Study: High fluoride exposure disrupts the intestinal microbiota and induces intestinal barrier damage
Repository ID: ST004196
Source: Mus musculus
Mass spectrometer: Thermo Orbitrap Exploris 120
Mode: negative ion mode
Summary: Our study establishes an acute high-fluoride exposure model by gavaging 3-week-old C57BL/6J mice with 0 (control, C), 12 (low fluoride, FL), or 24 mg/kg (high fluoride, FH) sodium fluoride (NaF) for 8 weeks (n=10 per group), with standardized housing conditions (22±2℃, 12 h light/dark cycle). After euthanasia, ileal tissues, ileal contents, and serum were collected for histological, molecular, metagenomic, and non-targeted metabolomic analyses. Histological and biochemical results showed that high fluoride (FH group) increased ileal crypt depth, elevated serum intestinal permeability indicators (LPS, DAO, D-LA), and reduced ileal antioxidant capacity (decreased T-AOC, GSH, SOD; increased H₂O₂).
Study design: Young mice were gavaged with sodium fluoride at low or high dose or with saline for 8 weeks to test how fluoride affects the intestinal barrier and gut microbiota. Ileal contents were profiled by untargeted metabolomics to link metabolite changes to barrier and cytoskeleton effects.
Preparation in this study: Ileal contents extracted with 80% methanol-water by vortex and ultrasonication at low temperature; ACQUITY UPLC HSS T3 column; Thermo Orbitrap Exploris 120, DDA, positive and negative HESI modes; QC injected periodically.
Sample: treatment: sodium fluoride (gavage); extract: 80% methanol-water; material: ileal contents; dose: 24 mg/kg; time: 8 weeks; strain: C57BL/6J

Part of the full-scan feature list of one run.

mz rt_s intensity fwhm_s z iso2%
665.2814 225 1.3e6 2 1 -
469.2084 225 1.1e6 4 1 -
389.1237 225 9.5e5 3 - -
393.1182 225 5.9e5 2 - -
372.1560 225 5.8e5 3 - -
301.0713 225 5.5e5 2 - -
75.3121 225 5.1e5 2 - -
700.3041 226 3.4e6 3 2 -
463.0872 226 8.2e5 3 1 -
75.2564 226 7.4e5 3 - -
264.0872 226 6.7e5 2 - -
672.2857 226 5.8e5 3 2 -
431.1916 226 5.3e5 4 - -
408.1328 226 7.6e5 3 - -
317.1139 226 6.6e5 2 - -
546.2735 226 6.4e5 16 - -
579.2075 226 5.7e5 2 1 -
472.2542 226 1.0e6 2 1 -
565.1916 226 7.7e5 2 - -
695.2895 226 5.7e5 3 2 -
358.1497 227 1.0e6 2 1 21
236.0924 227 8.9e5 2 - -
615.2559 227 8.6e5 2 1 -
323.1163 227 1.8e6 5 1 -
306.1093 227 1.7e6 5 - -
669.3043 227 1.7e6 3 2 -
565.1192 227 1.6e6 3 1 8
498.2527 227 8.4e5 4 - -
204.0298 227 5.6e5 2 - -
692.3057 227 2.6e6 5 2 -
301.1650 227 9.1e5 2 - -
403.1424 227 6.2e5 3 - -
513.1972 227 5.5e5 2 - -
307.1015 227 5.4e5 5 - -
525.2699 227 2.7e6 4 1 7
648.2995 227 5.2e5 3 2 -
365.1960 227 5.2e5 3 - -
245.0926 228 4.2e6 2 1 -
499.2184 228 9.0e5 2 - -
160.8416 228 8.7e5 5 - -
289.0826 228 6.3e5 2 - -
415.1961 228 5.9e5 2 - -
584.3087 228 5.5e5 3 - -
263.0590 228 5.1e5 3 - -
405.1579 228 2.4e6 4 1 7
790.3573 228 1.2e6 2 1 -
535.1080 228 1.1e6 3 1 -
423.1683 228 9.2e5 14 - -
388.1790 228 7.8e5 3 - -
508.2196 228 7.0e5 3 - -
197.8076 228 5.1e5 4 - -
220.0612 228 9.8e5 2 - -
568.2552 228 9.0e5 3 1 -
125.0683 228 6.3e5 3 - -
432.2058 228 5.6e5 5 - -
206.0819 228 2.4e6 2 1 -
75.1490 228 1.5e6 2 - -
904.9363 228 1.3e6 2 2 -
695.2896 228 6.6e5 1 - -
75.2606 228 5.3e5 3 - -
351.2167 229 2.4e6 2 1 -
560.2651 229 2.1e6 2 2 -
397.2223 229 1.3e6 2 - -
381.1910 229 1.3e6 2 1 -
336.1478 229 1.1e6 2 - -
431.0979 229 1.0e6 2 1 -
663.3020 229 9.9e5 2 2 -
367.0121 229 7.6e5 4 - -
927.9384 229 5.7e5 2 2 -
640.2998 229 5.4e5 2 2 -
482.2862 229 1.2e6 5 - -
383.1273 229 7.3e5 4 - -
690.3153 229 4.1e6 3 1 -
516.2890 229 1.8e6 3 - -
299.0953 229 9.0e5 3 - -
418.2257 229 8.0e5 3 - -
367.2118 229 6.1e5 3 - -
415.1603 229 5.9e5 3 - -
344.6536 230 3.4e6 4 2 -
654.2983 230 6.6e5 5 2 -
373.1491 230 5.5e5 2 - -
517.2845 230 5.1e5 3 - -
395.0784 230 1.0e6 3 1 -
545.2594 230 6.6e5 2 - -
165.0553 230 1.8e6 2 - -
236.0923 230 1.6e6 2 1 -
473.3224 230 1.4e6 6 1 -
273.0797 230 1.3e6 3 - -
259.1181 230 8.6e5 3 - -
112.9854 230 7.7e5 68 - -
162.8387 230 6.9e5 5 - -
553.1911 230 6.7e5 2 - -
742.4841 230 5.1e5 2 1 -
524.2984 230 3.8e6 26 1 -
327.0867 230 1.9e6 2 1 -
485.1657 230 1.5e6 3 1 -
466.2918 230 1.3e6 3 1 -
523.2543 230 1.2e6 3 1 -
385.1427 230 1.0e6 3 1 -
359.2065 230 9.2e5 10 1 -
334.1322 230 8.8e5 3 - -
564.4377 230 5.1e5 2 - -
248.0923 231 1.5e6 3 1 10
629.2652 231 1.1e6 2 1 -
380.1740 231 8.7e5 4 - -
331.1212 231 5.7e5 3 - -
457.3271 231 5.1e5 2 - -
337.0380 231 4.2e6 4 1 -
393.0639 231 4.0e6 4 - -
607.1294 231 2.8e6 3 1 9
287.1494 231 2.7e6 2 1 -
469.2795 231 2.1e6 3 1 -
485.2746 231 1.1e6 4 1 -
407.1739 231 8.3e5 8 1 -
360.1840 231 5.3e5 2 - -
706.3037 231 5.4e5 3 2 -
245.0927 232 1.0e6 2 - -
253.0500 232 8.3e5 4 - -
171.0658 232 6.4e5 3 - -
503.2307 232 5.7e5 7 - -
809.3948 232 5.3e5 4 1 -
570.4031 232 1.7e6 3 1 -
544.3383 232 9.0e5 2 1 -
394.0674 232 7.8e5 4 - -
553.2649 232 7.5e5 2 - -
231.1233 232 2.3e6 2 1 -
376.1425 232 2.2e6 4 1 -
533.2774 232 2.1e6 3 1 -
581.2704 232 1.6e6 3 - -
485.3338 232 8.4e5 3 1 -
381.1004 232 8.3e5 4 - -
387.1108 232 3.6e6 4 1 -
513.2335 232 3.5e6 3 1 7
439.2692 232 3.4e6 3 1 -
662.2961 232 1.6e6 3 2 -
436.2368 232 6.0e5 3 - -
674.3204 233 3.4e6 7 1 -
241.1076 233 2.3e6 2 1 -
186.1131 233 1.4e6 3 - -
363.1801 233 6.6e5 2 - -
705.3330 233 5.7e5 2 - -
572.3999 233 5.4e5 3 - -
269.0450 233 4.0e6 3 1 -
363.0170 233 2.7e6 4 1 -
577.1186 233 1.8e6 7 1 -
573.2463 233 1.1e6 2 1 -
488.1585 233 1.0e6 2 1 -
473.1085 233 8.3e5 2 1 -
646.3250 233 7.8e5 3 1 -
315.1234 233 5.7e5 2 - -
614.3835 233 5.3e5 2 - -
403.1420 233 5.2e5 5 - -
348.1476 233 2.4e6 3 1 -
434.2209 233 1.8e6 4 1 -
204.0662 233 9.6e5 2 - -
409.1630 233 6.0e5 1 - -
943.4894 233 5.5e5 2 - -
419.1913 234 3.9e6 2 1 -
249.0797 234 1.6e6 5 - -
268.1185 234 1.3e6 4 1 -
335.0227 234 1.2e6 4 1 -
304.6138 234 8.2e5 12 - -
526.2775 234 6.4e5 3 1 -
418.2260 234 5.9e5 2 - -
345.2275 234 1.4e6 3 1 -
467.2635 234 9.9e5 3 1 -
473.2569 234 5.1e5 3 - -
721.3089 234 2.1e6 3 2 -
347.2066 234 6.3e5 3 - -
243.0770 235 2.5e6 2 - -
599.3571 235 1.5e6 2 1 34
383.1701 235 8.4e5 2 - -
539.3216 235 5.5e5 2 - -
693.2920 235 5.1e5 2 2 -
647.3086 235 5.1e5 2 2 -
361.2223 235 1.3e6 4 1 -
670.3120 235 1.1e6 2 2 -
542.3225 235 1.1e6 2 1 -
523.3740 235 1.0e6 3 1 -
494.2883 235 8.3e5 6 - -
239.1283 235 7.6e5 2 - -
374.1633 235 7.3e5 3 - -
553.2647 235 7.3e5 3 - -
286.1112 235 6.7e5 2 - -
546.3539 235 7.5e5 3 1 -
493.0978 235 6.4e5 3 - -
581.2700 236 1.8e6 3 2 -
665.3513 236 8.5e5 3 1 -
690.8102 236 8.3e5 3 2 -
244.0813 236 6.1e5 3 - -
256.1549 236 5.6e5 3 - -
258.0977 236 5.2e5 4 - -
713.3115 236 1.5e6 3 2 -
254.1393 236 1.1e6 2 1 -
235.0642 236 9.5e5 4 - -
291.0902 236 9.0e5 3 - -
455.2638 236 6.6e5 3 - -
569.3349 236 6.5e5 2 1 -
525.2700 236 1.2e6 2 - -
381.2272 236 1.0e6 3 1 -
